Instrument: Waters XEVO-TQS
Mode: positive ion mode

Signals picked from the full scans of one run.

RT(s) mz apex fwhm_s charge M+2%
291 751.530 8.6e6 10 - -
291 610.457 7.9e6 10 - -
293 751.466 9.0e6 8 - -
293 179.318 8.7e6 8 - -
293 460.415 8.2e6 10 - -
294 687.203 1.0e7 16 - -
294 609.497 8.7e6 30 - -
295 534.221 9.6e6 21 - -
295 534.157 8.6e6 6 - -
295 306.012 8.5e6 11 - -
295 710.374 8.4e6 10 - -
296 306.268 1.1e7 6 - -
296 610.329 1.0e7 44 - -
296 687.267 9.3e6 8 - -
297 832.370 1.0e7 6 - -
297 306.140 9.2e6 8 - -
297 709.862 9.2e6 7 - -
297 306.076 8.3e6 8 - -
298 800.303 1.1e7 20 - -
298 325.857 9.7e6 30 - -
301 709.990 9.6e6 12 - -
301 118.113 9.5e6 16 - -
302 270.098 9.2e6 15 - -
304 800.751 9.5e6 13 - -
304 621.978 9.0e6 21 - -
304 533.901 8.8e6 4 - -
304 800.495 8.6e6 7 - -
304 800.687 7.9e6 6 - -
305 799.663 1.1e7 201 - -
305 832.626 9.9e6 25 - -
305 610.457 9.0e6 15 - -
306 180.535 9.0e6 22 - -
307 610.841 8.1e6 14 - -
308 832.754 1.1e7 12 - -
308 832.242 1.1e7 20 - -
308 833.074 1.0e7 8 - -
308 578.260 9.2e6 22 - -
308 831.538 8.6e6 11 - -
308 305.820 8.0e6 7 - -
309 831.666 1.1e7 92 - -
309 578.004 1.0e7 7 - -
309 622.042 8.6e6 10 - -
310 516.554 7.8e6 5 - -
311 578.388 1.1e7 8 - -
313 799.791 1.2e7 179 - -
313 800.175 1.1e7 83 - -
314 798.319 9.4e6 22 - -
315 533.901 9.6e6 11 - -
319 687.139 9.9e6 53 - -
319 622.170 9.6e6 13 - -
320 533.965 9.6e6 17 - -
320 687.203 8.9e6 11 - -
321 490.053 1.0e7 24 - -
322 622.298 1.0e7 16 - -
323 832.690 1.1e7 38 - -
323 490.181 9.1e6 7 - -
323 459.967 8.5e6 13 - -
324 832.818 1.0e7 34 - -
324 118.113 9.1e6 17 - -
324 118.241 8.8e6 13 - -
325 752.042 9.2e6 7 - -
326 533.901 1.0e7 13 - -
326 710.310 1.0e7 33 - -
326 178.550 8.4e6 10 - -
327 751.722 1.0e7 15 - -
327 490.245 8.5e6 6 - -
330 800.239 1.0e7 12 - -
330 516.426 9.7e6 21 - -
330 325.857 9.6e6 20 - -
330 335.204 8.1e6 7 - -
332 489.989 1.0e7 12 - -
332 489.925 1.0e7 7 - -
332 578.388 9.2e6 11 - -
333 833.010 1.1e7 16 - -
333 709.798 1.1e7 18 - -
333 832.946 1.1e7 39 - -
333 833.074 1.0e7 11 - -
333 709.990 1.0e7 44 - -
333 832.562 1.0e7 36 - -
333 752.106 9.9e6 15 - -
333 267.666 8.1e6 8 - -
334 799.919 1.1e7 188 - -
334 709.862 1.0e7 31 - -
334 622.106 1.0e7 49 - -
334 534.221 9.8e6 30 - -
334 800.111 9.4e6 14 - -
336 799.599 1.1e7 224 - -
336 387.760 7.8e6 7 - -
337 533.837 1.1e7 25 - -
338 761.451 9.2e6 6 - -
339 402.548 9.1e6 13 - -
339 117.793 8.9e6 17 - -
340 516.490 9.4e6 23 - -
340 800.175 8.6e6 12 - -
341 686.627 1.2e7 166 - -
341 516.298 9.8e6 7 - -
343 459.903 1.1e7 8 - -
343 401.843 1.0e7 35 - -
343 752.170 9.1e6 7 - -
344 179.318 9.5e6 41 - -
344 832.690 8.9e6 7 - -
345 832.882 1.1e7 14 - -
345 490.309 9.0e6 14 - -
346 751.658 1.1e7 35 - -
346 516.362 9.9e6 19 - -
346 666.272 8.5e6 12 - -
348 710.182 1.0e7 85 - -
349 799.791 1.0e7 29 - -
349 516.170 1.0e7 11 - -
351 180.599 1.0e7 10 - -
352 687.203 1.1e7 14 - -
352 666.080 9.4e6 8 - -
353 831.602 1.1e7 112 - -
353 516.234 1.0e7 17 - -
355 326.626 1.1e7 58 - -
356 577.876 1.0e7 29 - -
356 139.497 9.9e6 5 - -
357 832.626 9.5e6 10 - -
358 710.054 1.1e7 97 - -
358 831.538 1.1e7 38 - -
358 709.798 1.0e7 16 - -
358 762.091 8.8e6 6 - -
360 757.291 1.0e7 8 - -
360 666.144 9.6e6 13 - -
360 459.903 9.6e6 8 - -
361 832.690 1.1e7 47 - -
362 387.760 9.4e6 24 - -
363 833.010 1.1e7 34 - -
365 832.434 1.1e7 76 - -
365 609.497 9.5e6 12 - -
365 516.298 9.4e6 23 - -
366 832.306 1.1e7 105 - -
366 832.626 1.0e7 12 - -
366 516.106 9.1e6 8 - -
367 687.203 9.4e6 14 - -
367 402.548 9.1e6 8 - -
368 610.265 1.1e7 150 - -
368 709.925 1.1e7 78 - -
368 666.272 8.8e6 8 - -
369 487.813 1.2e7 23 - -
369 622.362 1.0e7 21 - -
370 180.599 1.1e7 13 - -
370 710.310 9.9e6 33 - -
371 687.139 1.1e7 47 - -
371 761.515 1.0e7 24 - -
371 621.850 9.7e6 14 - -
371 489.925 9.0e6 8 - -
373 686.819 1.2e7 220 - -
375 832.562 1.0e7 33 - -
375 799.791 9.0e6 4 - -
377 489.861 8.8e6 13 - -
379 666.080 1.1e7 8 - -
381 832.818 1.0e7 52 - -
383 832.498 1.1e7 18 - -
383 799.535 1.0e7 10 - -
384 305.756 1.2e7 40 - -
384 489.989 1.1e7 12 - -
384 622.426 1.0e7 12 - -
384 516.490 1.0e7 7 - -
384 490.309 1.0e7 31 - -
385 534.349 1.1e7 67 - -
385 666.208 1.1e7 12 - -
385 832.946 1.0e7 46 - -
385 577.748 1.0e7 11 - -
385 388.656 9.7e6 10 - -
388 516.362 1.2e7 12 - -
389 832.434 1.1e7 8 - -
389 799.855 9.0e6 11 - -
391 117.729 1.1e7 8 - -
391 833.010 1.1e7 16 - -
392 761.899 1.1e7 15 - -
393 459.839 1.1e7 18 - -
393 750.378 1.1e7 12 - -
393 687.203 1.0e7 10 - -
393 761.963 9.4e6 6 - -
393 761.579 8.6e6 8 - -
394 798.319 9.4e6 11 - -
395 305.756 1.1e7 29 - -
395 489.861 9.7e6 11 - -
396 754.026 9.6e6 11 - -
396 362.794 9.3e6 49 - -
397 757.291 9.9e6 21 - -
398 761.835 1.0e7 10 - -
400 832.562 1.1e7 5 - -
401 609.561 1.1e7 71 - -
404 516.042 9.7e6 10 - -
405 761.451 1.1e7 86 - -
409 610.265 1.0e7 13 - -
409 459.839 9.7e6 7 - -
410 331.555 1.2e7 23 - -
410 180.663 1.2e7 53 - -
411 325.921 1.2e7 18 - -
412 326.626 1.1e7 39 - -
412 162.033 9.2e6 8 - -
412 180.599 9.0e6 7 - -
413 752.234 1.2e7 94 - -
413 268.498 1.0e7 33 - -
413 831.730 9.4e6 6 - -
415 445.949 8.8e6 19 - -
416 752.170 1.2e7 189 - -
416 178.550 9.1e6 8 - -
419 515.914 8.6e6 11 - -
420 665.824 1.1e7 8 - -
421 687.139 1.0e7 8 - -
423 306.076 9.4e6 12 - -
424 489.733 9.2e6 19 - -
429 162.161 9.8e6 10 - -
429 753.834 9.8e6 28 - -
429 180.599 8.9e6 15 - -
430 402.483 9.6e6 87 - -
430 446.205 8.5e6 11 - -
431 666.400 1.0e7 26 - -
432 709.733 9.2e6 17 - -
434 609.561 9.2e6 16 - -
435 710.502 8.3e6 6 - -
437 446.333 8.5e6 7 - -
438 610.137 9.2e6 26 - -
439 305.756 1.1e7 20 - -
439 162.225 9.6e6 10 - -
439 609.625 9.2e6 11 - -
441 578.580 1.1e7 25 - -
443 325.921 1.1e7 28 - -
443 161.969 9.9e6 19 - -
443 161.841 9.6e6 19 - -
445 798.319 1.1e7 17 - -
446 687.011 8.6e6 11 - -
447 331.555 1.0e7 28 - -
448 798.127 8.3e6 19 - -
449 117.665 1.0e7 24 - -
449 325.857 8.4e6 5 - -
450 798.383 1.0e7 26 - -
450 161.777 9.4e6 20 - -
450 326.626 9.3e6 24 - -
451 534.541 1.0e7 19 - -
451 609.689 8.9e6 18 - -
451 752.298 8.9e6 46 - -
451 162.225 8.7e6 24 - -
452 446.077 1.2e7 138 - -
452 149.740 1.1e7 11 - -
452 754.474 1.0e7 25 - -
452 798.511 9.1e6 21 - -
452 798.255 9.0e6 26 - -
452 577.684 8.8e6 14 - -
454 446.333 1.1e7 12 - -
456 445.885 9.6e6 17 - -
456 752.362 8.0e6 11 - -
457 798.191 9.2e6 8 - -
457 609.753 9.0e6 25 - -
458 161.969 1.1e7 96 - -
458 181.047 1.1e7 14 - -
458 180.791 9.8e6 32 - -
459 181.239 7.5e6 6 - -
460 253.005 9.8e6 7 - -
460 665.696 8.9e6 17 - -
460 140.265 8.6e6 11 - -
461 709.733 1.1e7 107 - -
461 250.957 1.0e7 6 - -
461 401.843 9.9e6 49 - -
461 161.713 9.3e6 13 - -
463 666.528 1.0e7 94 - -
464 139.625 8.9e6 13 - -
465 161.905 1.0e7 40 - -
465 180.919 9.8e6 33 - -
465 180.855 9.5e6 24 - -
465 150.381 8.9e6 17 - -
466 250.829 8.7e6 6 - -
466 181.175 8.6e6 68 - -
467 181.111 1.1e7 58 - -
467 446.333 9.9e6 8 - -
467 761.323 8.3e6 13 - -
469 446.205 1.2e7 110 - -
470 577.684 1.1e7 87 - -
470 445.949 1.1e7 112 - -
470 181.239 8.7e6 4 - -
473 401.779 7.9e6 7 - -
476 149.676 8.9e6 8 - -
476 179.318 8.5e6 37 - -
478 710.566 9.7e6 25 - -
478 162.161 9.7e6 96 - -
478 710.630 8.9e6 35 - -
479 251.021 7.9e6 14 - -
480 161.841 1.1e7 83 - -
480 139.753 9.2e6 12 - -
480 326.626 8.7e6 18 - -
480 798.191 8.0e6 32 - -
482 798.447 8.1e6 5 - -
483 326.561 9.5e6 22 - -
483 489.669 9.1e6 11 - -
484 446.397 1.1e7 71 - -
484 252.813 8.0e6 6 - -
485 181.047 1.0e7 60 - -
485 161.777 8.6e6 61 - -
486 401.843 8.8e6 13 - -
486 752.298 8.5e6 11 - -
487 665.760 1.1e7 96 - -
487 161.713 8.7e6 30 - -
488 162.097 1.1e7 117 - -
491 540.366 9.1e6 7 - -
491 622.682 7.0e6 11 - -
492 754.602 8.5e6 15 - -
493 753.834 1.2e7 105 - -
493 754.474 1.2e7 81 - -
493 446.461 9.4e6 49 - -
493 761.131 7.8e6 10 - -
494 250.829 9.3e6 6 - -
494 609.753 7.2e6 20 - -
494 490.565 7.2e6 12 - -
495 180.919 9.0e6 52 - -
495 609.881 8.3e6 8 - -
495 180.791 7.8e6 6 - -
495 610.137 7.4e6 7 - -
496 145.003 7.7e6 11 - -
497 710.566 9.1e6 58 - -
498 584.405 7.6e6 6 - -
498 754.666 7.0e6 10 - -
500 240.586 8.1e6 18 - -
501 709.798 1.1e7 135 - -
501 621.722 1.1e7 123 - -
501 621.658 1.0e7 63 - -
501 666.720 7.6e6 12 - -
502 180.855 8.9e6 14 - -
503 145.131 7.5e6 10 - -
504 534.669 7.9e6 4 - -
504 250.957 7.5e6 33 - -
504 609.817 6.5e6 18 - -
506 490.437 1.2e7 135 - -
506 753.770 1.0e7 73 - -
506 161.905 1.0e7 43 - -
507 489.733 1.1e7 110 - -
507 267.794 9.4e6 37 - -
507 334.756 8.5e6 6 - -
508 710.502 1.1e7 108 - -
508 665.696 9.0e6 56 - -
508 268.306 8.6e6 34 - -
508 490.565 8.0e6 11 - -
508 797.999 7.8e6 19 - -
508 120.994 7.4e6 10 - -
509 798.511 9.9e6 7 - -
509 402.483 9.7e6 12 - -
509 326.049 7.9e6 17 - -
510 250.893 8.1e6 22 - -
510 577.620 7.2e6 15 - -
510 534.669 7.1e6 13 - -
510 609.881 6.7e6 15 - -
511 709.669 9.4e6 19 - -
511 578.644 9.1e6 48 - -
511 388.528 8.4e6 8 - -
511 445.693 7.3e6 12 - -
512 797.935 8.7e6 33 - -
512 181.239 8.1e6 19 - -
512 144.939 7.5e6 31 - -
512 578.708 6.8e6 11 - -
513 533.709 1.2e7 113 - -
515 753.706 9.4e6 46 - -
515 798.063 8.7e6 43 - -
515 268.370 8.5e6 18 - -
515 358.185 7.6e6 5 - -
515 540.302 6.5e6 13 - -
516 117.665 1.0e7 81 - -
516 334.756 8.3e6 20 - -
516 251.085 7.3e6 8 - -
516 797.807 6.6e6 15 - -
518 445.885 1.1e7 71 - -
518 533.645 9.5e6 51 - -
518 534.605 9.5e6 78 - -
518 326.177 8.7e6 26 - -
519 149.676 1.1e7 56 - -
519 326.561 8.5e6 5 - -
519 326.113 7.6e6 21 - -
519 387.824 6.6e6 8 - -
521 798.383 9.5e6 37 - -
521 797.871 8.9e6 33 - -
521 609.753 6.9e6 7 - -
522 489.669 8.5e6 55 - -
522 752.298 8.2e6 18 - -
522 798.639 7.1e6 10 - -
522 622.682 6.7e6 5 - -
525 754.410 1.1e7 119 - -
525 180.855 9.1e6 30 - -
525 178.550 8.9e6 36 - -
527 754.666 8.2e6 15 - -
528 754.538 1.1e7 79 - -
528 445.757 9.4e6 57 - -
528 798.575 7.0e6 7 - -
529 446.333 1.1e7 72 - -
529 754.602 1.0e7 38 - -
530 798.255 9.4e6 38 - -
531 798.319 9.3e6 39 - -
532 797.999 9.4e6 20 - -
532 181.111 8.0e6 22 - -
532 180.663 6.4e6 8 - -
532 760.555 6.3e6 13 - -
533 798.447 8.8e6 37 - -
533 161.713 8.2e6 24 - -
534 578.580 1.1e7 92 - -
534 577.620 7.5e6 15 - -
534 584.405 7.3e6 7 - -
534 325.921 6.6e6 11 - -
536 446.269 1.1e7 116 - -
537 798.127 9.9e6 64 - -
